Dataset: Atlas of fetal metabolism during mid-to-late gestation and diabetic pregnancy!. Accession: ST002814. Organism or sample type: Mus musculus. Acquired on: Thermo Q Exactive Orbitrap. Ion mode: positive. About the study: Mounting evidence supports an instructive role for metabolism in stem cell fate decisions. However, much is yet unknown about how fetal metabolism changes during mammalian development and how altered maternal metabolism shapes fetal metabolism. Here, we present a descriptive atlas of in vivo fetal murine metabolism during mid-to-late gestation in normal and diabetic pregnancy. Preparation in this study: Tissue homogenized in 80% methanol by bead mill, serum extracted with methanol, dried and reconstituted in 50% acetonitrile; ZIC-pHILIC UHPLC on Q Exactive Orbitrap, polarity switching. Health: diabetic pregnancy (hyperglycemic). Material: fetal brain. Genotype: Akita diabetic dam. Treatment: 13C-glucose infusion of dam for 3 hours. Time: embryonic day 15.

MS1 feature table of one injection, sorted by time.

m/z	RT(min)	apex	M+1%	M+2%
166.0858	22.91	1.7e4	-	-
452.8795	22.91	1.7e4	-	-
227.1995	22.91	1.6e4	-	-
373.9436	22.91	1.6e4	-	-
198.1849	22.91	1.6e4	-	-
249.1844	22.91	1.6e4	-	-
177.1269	22.91	1.5e4	-	-
212.0508	22.91	1.5e4	-	-
212.0777	22.91	1.5e4	-	-
184.1328	22.91	1.5e4	-	-
251.1749	22.91	1.5e4	-	-
91.0539	22.91	1.5e4	-	-
230.2105	22.91	1.5e4	-	-
370.9806	22.91	1.5e4	-	-
246.1954	22.91	1.5e4	-	-
240.1952	22.91	1.4e4	-	-
255.2311	22.91	1.4e4	-	-
182.1170	22.91	1.4e4	-	-
223.1685	22.91	1.4e4	-	-
201.1845	22.91	1.3e4	-	-
376.3407	22.91	1.3e4	-	-
283.2620	22.91	1.3e4	-	-
270.2418	22.91	1.2e4	-	-
286.2733	22.91	1.2e4	-	-
242.2105	22.91	1.2e4	-	-
213.1842	22.91	1.1e4	-	-
285.2158	22.91	1.1e4	-	-
234.1847	22.91	1.1e4	-	-
316.1871	22.91	1.1e4	-	-
232.1899	22.91	1.1e4	-	-
208.1690	22.91	1.0e4	-	-
408.3671	22.91	1.0e4	-	-
119.0855	22.91	9.8e3	-	-
209.0598	22.91	9.6e3	-	-
179.1062	22.91	9.6e3	-	-
221.0164	22.91	9.5e3	-	-
421.1719	22.91	8.7e3	-	-
275.2570	22.91	8.6e3	-	-
209.1894	22.91	8.6e3	-	-
264.2524	22.91	8.5e3	-	-
239.1274	22.91	7.9e3	-	-
399.2489	22.91	7.7e3	-	-
400.2427	22.97	1.8e5	21	-
238.1793	22.97	1.1e5	14	-
256.2625	22.97	1.0e5	17	-
117.0698	22.97	9.6e4	12	-
250.1794	22.97	9.4e4	16	-
383.2161	22.97	8.5e4	22	-
158.1535	22.97	7.3e4	-	-
212.0625	22.97	6.8e4	-	-
172.1691	22.97	4.5e4	-	-
200.1640	22.97	4.4e4	-	-
200.2004	22.97	4.3e4	-	-
405.1981	22.97	4.0e4	23	-
190.0493	22.97	4.0e4	-	-
214.1794	22.97	3.9e4	-	-
315.1572	22.97	3.9e4	-	-
220.1689	22.97	3.8e4	-	-
186.1848	22.97	3.4e4	-	-
224.2002	22.97	3.2e4	-	-
300.2885	22.97	3.0e4	-	-
370.2322	22.97	2.5e4	-	-
297.1586	22.97	2.3e4	-	-
214.2160	22.97	2.1e4	-	-
225.1953	22.97	2.1e4	-	-
242.2469	22.97	2.1e4	-	-
186.1483	22.97	2.1e4	-	-
216.1952	22.97	2.1e4	-	-
223.1798	22.97	2.0e4	-	-
355.3669	22.97	2.0e4	-	-
680.4776	22.97	2.0e4	-	-
353.2056	22.97	2.0e4	-	-
261.1587	22.97	1.9e4	-	-
313.1890	22.97	1.7e4	-	-
241.0850	22.97	1.7e4	-	-
194.1535	22.97	1.6e4	-	-
310.2000	22.97	1.6e4	-	-
336.1794	22.97	1.6e4	-	-
222.1844	22.97	1.4e4	-	-
212.0745	22.97	1.4e4	-	-
299.2570	22.97	1.3e4	-	-
174.1485	22.97	1.3e4	-	-
154.1221	22.97	1.3e4	-	-
201.1590	22.97	1.2e4	-	-
265.1901	22.97	1.1e4	-	-
212.1186	22.97	1.1e4	-	-
163.0748	22.97	1.1e4	-	-
170.1535	22.97	1.0e4	-	-
175.1476	22.97	1.0e4	-	-
388.2102	22.97	1.0e4	-	-
269.1845	22.97	9.3e3	-	-
241.2156	22.97	8.9e3	-	-
188.1642	22.97	8.6e3	-	-
171.0879	22.97	8.6e3	-	-
299.3043	22.97	8.5e3	-	-
237.1954	23.02	2.4e5	13	-
338.3403	23.02	1.6e5	23	-
249.1953	23.02	1.3e5	18	-
236.0729	23.02	6.4e4	-	-
210.1848	23.02	5.2e4	-	-
188.9571	23.02	5.2e4	-	-
190.9568	23.02	4.2e4	-	-
151.0862	23.02	3.3e4	-	-
181.1329	23.02	2.9e4	-	-
227.2111	23.02	2.5e4	-	-
400.8861	23.02	1.9e4	-	-
396.9142	23.02	1.7e4	-	-
165.1019	23.02	1.7e4	-	-
156.1379	23.02	1.6e4	-	-
219.0466	23.02	1.6e4	-	-
226.1217	23.02	1.6e4	-	-
230.1168	23.02	1.5e4	-	-
433.3552	23.02	1.5e4	-	-
144.1379	23.02	1.4e4	-	-
284.2937	23.02	1.3e4	-	-
336.3247	23.02	1.2e4	-	-
168.1378	23.02	1.2e4	-	-
178.1220	23.02	1.1e4	-	-
147.0799	23.02	1.1e4	-	-
445.1632	23.02	1.0e4	-	-
166.1222	23.02	9.0e3	-	-
159.1487	23.02	7.6e3	-	-
135.1165	23.02	7.1e3	-	-
220.1324	23.08	1.2e5	11	-
169.1331	23.08	7.0e4	-	-
236.2002	23.08	2.8e4	-	-
180.1013	23.08	2.8e4	-	-
212.1787	23.08	2.6e4	-	-
391.9588	23.08	1.6e4	-	-
162.0909	23.08	1.4e4	-	-
164.1066	23.08	8.1e3	-	-
202.1221	23.13	8.9e4	15	-
158.0959	23.13	2.5e4	-	-
132.0764	23.13	1.8e4	-	-
181.1693	23.13	1.7e4	-	-
147.0760	23.13	1.6e4	-	-
195.1851	23.13	1.6e4	-	-
313.3198	23.13	9.1e3	-	-
139.1225	23.13	8.9e3	-	-
250.1903	23.13	8.3e3	-	-
219.1484	23.13	7.7e3	-	-
246.2418	23.19	2.1e5	16	-
218.2106	23.19	6.5e4	-	-
226.1584	23.19	1.5e4	-	-
198.0907	23.19	1.1e4	-	-
195.1125	23.19	1.0e4	-	-
122.0599	23.25	5.2e4	-	-
184.1690	23.25	2.0e4	-	-
138.0658	23.25	1.7e4	-	-
144.0803	23.25	1.5e4	-	-
614.5692	23.25	7.3e3	-	-
234.0901	23.25	5.2e3	-	-
240.0470	23.25	4.8e3	-	-
85.0512	23.25	4.7e3	-	-
308.0896	23.30	1.3e4	-	-
198.0544	23.30	9.8e3	-	-
181.9964	23.30	9.2e3	-	-
217.0812	23.30	5.2e3	-	-
169.0013	23.37	1.0e4	-	-
147.0548	23.37	5.7e3	-	-
134.0444	23.37	4.3e3	-	-
200.9674	23.42	1.5e4	-	-
186.9519	23.42	1.0e4	-	-
136.1117	23.42	7.1e3	-	-
371.0278	23.42	4.6e3	-	-
212.0706	23.48	6.5e3	-	-
188.9475	23.48	4.2e3	-	-
170.9968	23.48	4.1e3	-	-
178.9856	23.55	3.8e4	-	-
151.0320	23.55	6.1e3	-	-
212.0238	23.55	6.1e3	-	-
202.9629	23.55	6.0e3	-	-
300.9270	23.55	4.6e3	-	-
241.2153	23.55	3.8e3	-	-
213.1949	23.55	3.5e3	-	-
196.0122	23.61	1.3e4	-	-
164.9701	23.61	8.8e3	-	-
212.1304	23.61	7.8e3	-	-
270.3142	23.61	7.5e3	-	-
298.3456	23.61	5.9e3	-	-
196.9944	23.61	3.8e3	-	-
242.2831	23.67	2.2e4	17	-
180.9810	23.67	1.6e4	-	-
154.9897	23.67	4.3e3	-	-
216.9785	23.72	4.3e3	-	-
214.2520	23.79	1.8e4	-	-
210.0277	23.79	1.0e4	-	-
220.1813	23.79	4.8e3	-	-
194.9967	23.85	2.8e4	-	-
230.1297	23.85	4.3e3	-	-
181.0139	23.85	3.6e3	-	-
231.1582	23.85	3.5e3	-	-
198.0075	23.90	5.1e3	-	-
319.1650	23.90	3.7e3	-	-
209.0121	23.97	3.7e3	-	-
207.0169	24.03	9.7e3	-	-
361.1739	24.03	3.7e3	-	-
193.0013	24.09	7.5e4	7	-
295.9714	24.09	6.8e3	-	-
91.0544	24.09	3.8e3	-	-
